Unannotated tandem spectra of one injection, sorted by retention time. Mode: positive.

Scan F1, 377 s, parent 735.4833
(86.095, 3.81%) (115.091, 3.75%) (128.062, 3.93%)
(151.082, 3.87%) (160.103, 3.69%) (170.135, 4.96%)
(172.100, 6.11%) (196.133, 3.75%) (221.141, 4.29%)
(223.129, 4.42%) (235.093, 3.81%) (239.141, 4.05%)
(311.111, 4.35%) (333.222, 3.87%) (350.114, 3.87%)
(405.681, 3.75%) (420.923, 4.42%) (432.851, 3.93%)
(466.850, 4.05%) (537.308, 5.87%) (726.935, 3.81%)
(735.483, 100.00%)

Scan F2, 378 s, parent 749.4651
(89.059, 5.78%) (99.083, 5.16%) (102.057, 9.01%)
(129.053, 7.36%) (131.075, 5.64%) (136.078, 7.01%)
(155.123, 5.85%) (164.108, 5.29%) (172.094, 5.57%)
(205.122, 4.54%) (226.121, 8.25%) (275.125, 4.61%)
(286.162, 4.40%) (305.146, 4.82%) (327.228, 4.33%)
(404.837, 4.47%) (481.255, 5.29%) (646.859, 4.33%)
(677.449, 28.69%) (679.450, 6.60%) (746.540, 5.57%)
(749.466, 100.00%)

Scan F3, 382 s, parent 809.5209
(87.044, 1.43%) (131.071, 2.05%) (132.986, 1.18%)
(175.129, 1.28%) (186.126, 1.53%) (209.119, 1.14%)
(233.122, 1.26%) (255.116, 1.20%) (306.851, 1.86%)
(409.197, 1.33%) (415.207, 1.22%) (426.267, 1.30%)
(455.277, 1.10%) (481.247, 1.18%) (504.082, 1.24%)
(505.878, 1.10%) (546.362, 1.33%) (604.538, 1.18%)
(737.494, 4.49%) (738.512, 1.88%) (739.527, 1.66%)
(809.521, 100.00%)

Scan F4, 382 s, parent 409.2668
(84.047, 12.25%) (106.065, 9.94%) (119.088, 11.53%)
(143.073, 9.94%) (146.109, 8.64%) (153.063, 8.79%)
(167.001, 9.08%) (167.148, 8.94%) (171.864, 9.08%)
(174.092, 9.51%) (175.113, 9.94%) (181.051, 9.08%)
(182.013, 9.51%) (203.109, 9.37%) (217.194, 8.94%)
(231.059, 9.37%) (303.087, 8.94%) (321.165, 11.67%)
(323.226, 10.09%) (342.066, 11.10%) (389.241, 11.53%)
(409.266, 100.00%)

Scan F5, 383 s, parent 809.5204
(131.072, 1.33%) (133.099, 1.23%) (167.101, 1.05%)
(172.090, 1.29%) (188.166, 1.21%) (191.120, 1.19%)
(218.085, 1.11%) (233.163, 1.05%) (247.157, 1.23%)
(312.874, 1.05%) (439.182, 1.13%) (477.994, 1.21%)
(478.981, 1.35%) (487.306, 1.11%) (523.254, 1.31%)
(547.608, 1.19%) (575.673, 1.05%) (737.501, 6.52%)
(738.501, 3.45%) (806.501, 1.11%) (807.510, 1.43%)
(809.521, 100.00%)

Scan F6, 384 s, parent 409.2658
(124.084, 15.00%) (126.092, 16.32%) (146.937, 17.10%)
(154.078, 17.37%) (164.921, 14.73%) (169.060, 15.78%)
(174.094, 31.05%) (185.018, 17.10%) (187.077, 19.21%)
(203.110, 15.53%) (203.147, 17.10%) (284.138, 18.42%)
(288.971, 14.73%) (291.063, 14.48%) (325.160, 15.00%)
(327.156, 14.48%) (339.175, 17.63%) (342.239, 14.73%)
(358.124, 16.85%) (384.341, 14.48%) (407.264, 27.37%)
(409.268, 100.00%)

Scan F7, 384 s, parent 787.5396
(97.027, 6.99%) (101.100, 6.79%) (103.074, 18.42%)
(117.091, 39.09%) (131.071, 100.00%) (132.076, 11.93%)
(133.086, 7.61%) (144.074, 8.85%) (166.090, 8.23%)
(171.106, 7.10%) (175.133, 19.86%) (175.190, 6.38%)
(189.113, 10.19%) (219.167, 7.31%) (233.173, 17.38%)
(243.139, 6.38%) (251.193, 6.79%) (291.212, 18.21%)
(333.196, 7.51%) (448.076, 6.59%) (558.192, 6.89%)
(622.036, 7.31%)

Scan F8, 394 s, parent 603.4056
(80.054, 1.14%) (102.069, 1.25%) (131.966, 1.10%)
(177.114, 2.11%) (201.174, 1.31%) (261.230, 1.29%)
(277.180, 1.10%) (291.145, 1.31%) (327.167, 2.81%)
(353.815, 1.23%) (365.138, 1.16%) (388.234, 1.16%)
(389.129, 1.10%) (423.259, 1.10%) (518.269, 1.23%)
(542.053, 1.23%) (561.368, 2.45%) (563.503, 1.31%)
(569.333, 1.18%) (570.372, 1.14%) (600.917, 1.18%)
(603.406, 100.00%)

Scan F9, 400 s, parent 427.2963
(81.070, 33.33%) (117.091, 100.00%) (129.061, 33.89%)
(148.055, 34.47%) (162.047, 36.72%) (164.995, 33.89%)
(171.111, 34.47%) (173.101, 31.64%) (187.052, 32.20%)
(203.017, 32.20%) (211.107, 35.60%) (228.089, 32.76%)
(250.982, 33.33%) (259.171, 48.02%) (313.208, 39.55%)
(314.205, 41.24%) (319.087, 51.95%) (327.151, 48.58%)
(373.160, 38.43%) (377.036, 40.67%) (389.254, 41.24%)
(425.274, 34.47%)

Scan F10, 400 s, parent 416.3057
(85.091, 15.05%) (110.978, 14.03%) (114.090, 100.00%)
(115.076, 14.79%) (117.094, 33.94%) (127.974, 15.56%)
(149.007, 15.31%) (149.024, 14.54%) (171.122, 25.00%)
(175.133, 18.63%) (176.025, 14.54%) (180.998, 16.58%)
(182.075, 13.77%) (185.138, 15.31%) (188.931, 13.53%)
(191.141, 13.77%) (219.143, 21.68%) (228.074, 17.09%)
(236.975, 17.35%) (294.728, 14.79%) (308.895, 16.32%)
(358.817, 13.77%)

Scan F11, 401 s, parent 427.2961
(95.087, 65.14%) (107.089, 58.69%) (112.993, 62.40%)
(117.070, 62.40%) (118.070, 53.22%) (133.103, 55.03%)
(135.120, 79.83%) (156.101, 61.47%) (196.103, 54.15%)
(199.118, 54.15%) (259.095, 55.03%) (260.906, 63.28%)
(284.879, 55.03%) (287.193, 55.96%) (313.197, 55.96%)
(327.160, 100.00%) (329.193, 54.15%) (334.185, 55.03%)
(371.255, 72.46%) (389.247, 66.06%) (425.273, 87.16%)
(427.292, 76.12%)

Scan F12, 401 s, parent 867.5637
(131.074, 5.08%) (151.072, 2.52%) (161.134, 4.12%)
(173.081, 2.14%) (184.025, 2.02%) (191.126, 2.71%)
(199.222, 2.64%) (253.056, 3.21%) (254.970, 2.29%)
(268.084, 2.64%) (327.162, 2.52%) (385.094, 1.99%)
(406.916, 2.10%) (422.912, 2.33%) (551.841, 2.37%)
(555.153, 1.99%) (700.949, 2.48%) (761.351, 2.06%)
(761.905, 2.52%) (795.538, 2.64%) (796.551, 2.37%)
(867.565, 100.00%)

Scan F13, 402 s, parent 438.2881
(135.078, 9.83%) (152.025, 11.19%) (157.104, 10.51%)
(171.109, 10.51%) (186.113, 9.83%) (203.113, 12.04%)
(215.008, 11.52%) (217.174, 11.52%) (223.123, 10.51%)
(232.131, 10.00%) (233.198, 12.88%) (234.119, 13.73%)
(277.892, 10.34%) (298.165, 11.52%) (313.201, 21.02%)
(327.152, 21.69%) (345.122, 11.69%) (353.206, 11.87%)
(390.321, 10.51%) (435.275, 16.10%) (435.797, 11.69%)
(438.288, 100.00%)

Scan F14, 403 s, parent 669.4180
(101.058, 5.51%) (102.067, 9.58%) (124.083, 5.60%)
(128.954, 5.34%) (131.067, 5.17%) (133.084, 12.55%)
(177.116, 5.51%) (216.132, 5.77%) (221.144, 5.60%)
(223.156, 5.26%) (237.156, 5.26%) (273.190, 5.94%)
(275.132, 5.26%) (280.244, 5.77%) (328.171, 5.43%)
(497.565, 5.85%) (584.009, 6.02%) (622.027, 10.43%)
(665.429, 6.79%) (665.924, 14.33%) (666.426, 19.68%)
(669.419, 100.00%)

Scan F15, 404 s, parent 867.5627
(115.080, 6.82%) (124.084, 7.64%) (131.069, 6.93%)
(135.078, 6.93%) (146.088, 7.52%) (205.199, 7.52%)
(254.095, 6.46%) (261.156, 6.11%) (268.130, 7.87%)
(299.010, 6.23%) (474.805, 5.99%) (519.111, 8.34%)
(556.686, 6.11%) (565.998, 7.17%) (643.335, 6.58%)
(653.409, 6.11%) (671.235, 6.35%) (725.553, 6.70%)
(795.542, 7.99%) (865.463, 6.82%) (865.558, 7.17%)
(867.560, 100.00%)

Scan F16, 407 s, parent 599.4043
(102.068, 63.32%) (115.078, 36.10%) (124.086, 37.30%)
(133.085, 77.53%) (134.089, 43.81%) (140.095, 42.03%)
(144.078, 76.95%) (146.095, 46.76%) (157.121, 71.63%)
(164.929, 66.87%) (172.095, 65.72%) (173.099, 42.63%)
(177.111, 100.00%) (190.121, 42.03%) (233.172, 38.48%)
(245.108, 37.30%) (245.152, 39.08%) (276.244, 50.89%)
(451.150, 37.88%) (492.301, 40.25%) (511.315, 53.29%)
(516.121, 40.25%)

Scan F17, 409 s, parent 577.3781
(80.058, 9.11%) (89.058, 8.02%) (102.062, 10.69%)
(115.078, 7.03%) (117.091, 10.00%) (133.087, 6.83%)
(143.030, 7.32%) (151.083, 6.54%) (162.110, 6.43%)
(174.076, 7.43%) (177.117, 8.02%) (191.079, 7.72%)
(203.114, 6.73%) (214.090, 7.13%) (232.131, 6.54%)
(261.147, 7.03%) (289.089, 7.53%) (305.088, 6.73%)
(322.036, 6.63%) (505.327, 8.22%) (575.536, 6.54%)
(577.376, 100.00%)

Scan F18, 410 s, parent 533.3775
(89.059, 30.05%) (95.090, 32.66%) (109.082, 49.22%)
(133.086, 81.38%) (142.090, 39.39%) (146.092, 30.57%)
(147.036, 29.54%) (172.101, 53.89%) (173.105, 38.86%)
(186.971, 30.57%) (187.115, 35.76%) (214.041, 31.61%)
(265.195, 29.54%) (303.236, 33.67%) (307.161, 29.54%)
(337.785, 29.54%) (387.130, 29.54%) (441.164, 29.54%)
(451.129, 30.05%) (495.342, 100.00%) (530.250, 33.15%)
(530.841, 36.80%)

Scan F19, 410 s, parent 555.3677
(80.054, 6.58%) (87.042, 7.87%) (87.059, 14.14%)
(89.061, 6.58%) (101.072, 7.66%) (121.101, 8.95%)
(133.088, 20.18%) (138.029, 6.79%) (156.962, 7.23%)
(166.090, 10.46%) (175.085, 6.69%) (177.112, 10.25%)
(203.114, 6.79%) (223.126, 6.58%) (240.120, 8.09%)
(248.961, 7.87%) (254.100, 7.12%) (268.113, 7.87%)
(321.200, 7.01%) (373.901, 8.95%) (537.831, 6.79%)
(555.359, 100.00%)

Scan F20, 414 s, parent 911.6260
(117.090, 1.74%) (120.086, 0.70%) (125.042, 0.65%)
(172.093, 0.66%) (175.133, 1.50%) (197.126, 0.71%)
(215.089, 1.12%) (233.178, 0.70%) (290.104, 0.67%)
(337.208, 0.67%) (369.169, 0.65%) (438.137, 0.69%)
(493.881, 0.80%) (579.095, 0.70%) (651.195, 0.66%)
(744.939, 0.65%) (802.819, 0.81%) (890.919, 0.66%)
(906.911, 0.71%) (907.646, 0.74%) (908.675, 1.14%)
(911.626, 100.00%)

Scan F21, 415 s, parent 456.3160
(95.090, 32.89%) (117.091, 100.00%) (123.114, 39.92%)
(135.113, 39.04%) (149.102, 29.39%) (149.141, 32.89%)
(172.098, 75.88%) (205.162, 28.08%) (209.130, 43.85%)
(213.161, 31.57%) (215.137, 34.64%) (227.145, 31.57%)
(231.176, 28.08%) (251.165, 31.15%) (255.156, 34.20%)
(306.106, 39.92%) (313.198, 46.04%) (372.242, 35.08%)
(390.259, 32.01%) (395.024, 30.71%) (429.276, 43.85%)
(447.296, 48.24%)

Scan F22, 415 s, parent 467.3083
(79.054, 2.53%) (92.063, 2.11%) (103.074, 2.35%)
(117.095, 2.56%) (131.072, 3.66%) (133.109, 2.14%)
(173.096, 2.08%) (187.038, 2.08%) (223.125, 2.14%)
(273.173, 2.17%) (313.202, 2.78%) (331.209, 3.85%)
(336.208, 2.11%) (337.272, 11.93%) (341.181, 2.23%)
(421.772, 2.32%) (447.286, 2.59%) (464.220, 2.35%)
(464.297, 2.59%) (464.791, 2.08%) (465.249, 2.41%)
(467.308, 100.00%)

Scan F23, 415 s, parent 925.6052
(100.990, 2.31%) (103.076, 2.05%) (117.094, 2.05%)
(131.071, 4.10%) (132.076, 2.35%) (149.138, 1.98%)
(158.095, 2.18%) (164.927, 2.05%) (177.143, 2.08%)
(195.146, 1.98%) (307.196, 2.55%) (430.914, 1.92%)
(459.175, 2.08%) (521.351, 2.08%) (553.351, 1.95%)
(879.296, 1.95%) (896.750, 2.25%) (912.897, 1.95%)
(922.009, 6.21%) (922.991, 4.43%) (923.582, 2.88%)
(925.607, 100.00%)

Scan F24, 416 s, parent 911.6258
(117.093, 1.20%) (119.097, 0.60%) (120.101, 0.70%)
(133.087, 0.57%) (157.123, 0.92%) (158.127, 0.65%)
(172.097, 0.66%) (175.037, 0.54%) (175.129, 0.72%)
(213.146, 0.56%) (234.175, 0.55%) (243.117, 0.56%)
(380.004, 0.61%) (407.048, 0.57%) (517.156, 0.56%)
(581.269, 0.56%) (888.131, 0.58%) (896.440, 0.54%)
(901.060, 0.54%) (908.710, 0.80%) (909.898, 0.60%)
(911.627, 100.00%)

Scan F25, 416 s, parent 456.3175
(97.067, 32.25%) (108.052, 31.79%) (113.101, 35.03%)
(117.091, 100.00%) (121.103, 29.49%) (130.090, 38.72%)
(145.073, 39.16%) (168.861, 29.96%) (172.096, 35.94%)
(211.144, 39.62%) (217.166, 30.88%) (254.101, 36.40%)
(255.154, 37.33%) (273.162, 35.03%) (283.170, 49.78%)
(331.210, 65.43%) (342.986, 32.25%) (371.163, 48.39%)
(371.232, 31.35%) (389.247, 43.77%) (429.283, 52.05%)
(430.272, 35.03%)

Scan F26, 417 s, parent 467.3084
(87.050, 3.48%) (95.086, 4.58%) (97.069, 2.67%)
(111.009, 2.64%) (113.002, 3.05%) (117.088, 3.13%)
(151.155, 2.67%) (164.931, 2.71%) (169.026, 6.41%)
(172.092, 3.32%) (187.042, 2.83%) (211.162, 3.02%)
(251.140, 2.64%) (254.099, 2.86%) (284.909, 2.75%)
(331.214, 5.58%) (337.274, 7.75%) (338.276, 3.67%)
(347.171, 6.26%) (389.247, 2.79%) (464.297, 3.09%)
(467.306, 100.00%)

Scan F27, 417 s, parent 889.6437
(101.096, 14.23%) (115.076, 26.78%) (117.091, 100.00%)
(118.094, 19.67%) (135.102, 12.36%) (149.129, 10.30%)
(150.004, 10.68%) (163.101, 10.11%) (175.132, 47.39%)
(182.058, 10.30%) (217.992, 10.30%) (233.175, 45.70%)
(234.181, 11.43%) (251.183, 10.11%) (291.214, 22.85%)
(315.023, 12.17%) (320.174, 10.68%) (349.263, 10.30%)
(367.267, 14.79%) (470.220, 10.86%) (744.830, 10.30%)
(829.079, 10.68%)

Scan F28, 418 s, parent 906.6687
(99.082, 20.04%) (115.076, 41.67%) (117.092, 97.27%)
(118.096, 17.54%) (131.071, 48.51%) (135.111, 18.46%)
(157.123, 20.96%) (159.142, 16.41%) (171.085, 21.64%)
(175.133, 100.00%) (189.110, 22.55%) (233.175, 52.39%)
(291.217, 17.09%) (349.263, 42.14%) (407.290, 17.09%)
(427.209, 20.50%) (452.329, 14.58%) (471.243, 15.04%)
(493.226, 23.23%) (494.246, 17.99%) (593.406, 14.81%)
(906.667, 52.15%)

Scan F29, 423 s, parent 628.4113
(85.065, 7.92%) (110.035, 20.44%) (111.068, 9.84%)
(133.087, 29.75%) (134.089, 8.69%) (151.067, 7.92%)
(172.094, 17.25%) (177.116, 8.94%) (214.029, 8.17%)
(225.888, 8.05%) (237.143, 8.69%) (254.138, 7.92%)
(259.133, 8.82%) (393.173, 9.71%) (419.232, 8.43%)
(437.518, 8.30%) (567.238, 8.05%) (593.701, 8.94%)
(625.036, 9.84%) (625.409, 13.41%) (625.911, 9.07%)
(628.408, 100.00%)

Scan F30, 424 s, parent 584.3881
(87.059, 8.22%) (89.061, 6.79%) (100.988, 6.08%)
(102.067, 14.39%) (111.086, 6.70%) (117.095, 6.79%)
(124.079, 7.68%) (133.087, 24.76%) (156.061, 5.90%)
(166.093, 6.35%) (177.111, 12.96%) (211.151, 7.24%)
(254.110, 6.52%) (255.156, 6.61%) (273.163, 7.68%)
(275.140, 9.20%) (489.306, 6.35%) (558.013, 16.63%)
(559.007, 7.86%) (562.225, 5.90%) (576.743, 6.43%)
(584.379, 100.00%)

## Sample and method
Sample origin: Bacillus subtilis with Zea mays
MS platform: maXis
Preparation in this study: Rhizosphere extracted with 80% methanol; maXis QTOF, C18 column, positive mode, 5 µL injection.
Treatment: Bacillus subtilis inoculation
Material: maize rhizosphere
Method: C18 column, positive mode, maXis
Extract: 80% methanol
Title: 2015 10 05 BacilliInteractions
Keywords: Bacillus Interaction Rhizosphere, Maize
